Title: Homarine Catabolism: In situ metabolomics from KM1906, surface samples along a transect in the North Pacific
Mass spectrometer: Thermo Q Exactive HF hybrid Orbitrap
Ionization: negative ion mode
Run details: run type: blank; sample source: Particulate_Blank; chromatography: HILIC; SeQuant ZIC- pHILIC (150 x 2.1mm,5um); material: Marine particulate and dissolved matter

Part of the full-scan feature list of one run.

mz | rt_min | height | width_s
313.931 | 8.06 | 9.2e4 | 15
235.953 | 8.08 | 1.5e5 | 19
117.928 | 8.08 | 1.0e5 | 26
260.731 | 8.08 | 8.7e4 | 13
262.729 | 8.08 | 7.7e4 | 8
283.630 | 8.08 | 7.3e4 | 33
71.013 | 8.08 | 5.9e4 | 9
115.003 | 8.08 | 5.8e4 | 36
310.902 | 8.09 | 1.4e5 | 13
156.943 | 8.09 | 1.1e5 | 19
196.903 | 8.09 | 6.0e4 | 17
180.958 | 8.09 | 5.9e4 | 7
143.107 | 8.13 | 2.1e5 | 66
272.884 | 8.13 | 1.8e5 | 22
117.018 | 8.13 | 5.5e4 | 9
140.965 | 8.14 | 1.6e5 | 41
214.783 | 8.14 | 1.2e5 | 12
227.035 | 8.14 | 1.0e5 | 23
201.113 | 8.14 | 9.9e4 | 31
216.780 | 8.14 | 9.4e4 | 8
346.872 | 8.14 | 6.3e4 | 5
112.985 | 8.14 | 4.8e4 | 8
65.997 | 8.16 | 9.5e4 | 10
76.990 | 8.17 | 2.2e5 | 66
132.983 | 8.17 | 1.7e5 | 54
94.924 | 8.17 | 1.3e5 | 4
125.899 | 8.17 | 5.3e4 | 16
138.874 | 8.17 | 4.6e4 | 7
339.200 | 8.19 | 6.9e4 | 18
192.911 | 8.19 | 6.1e4 | 17
300.980 | 8.20 | 1.7e5 | 5
174.828 | 8.20 | 1.4e5 | 24
348.870 | 8.20 | 6.6e4 | 9
133.984 | 8.20 | 6.1e4 | 10
75.993 | 8.22 | 2.2e5 | 44
95.982 | 8.22 | 6.1e4 | 7
364.890 | 8.23 | 2.2e5 | 32
61.001 | 8.23 | 1.6e5 | 9
123.901 | 8.23 | 1.2e5 | 18
129.055 | 8.23 | 8.4e4 | 22
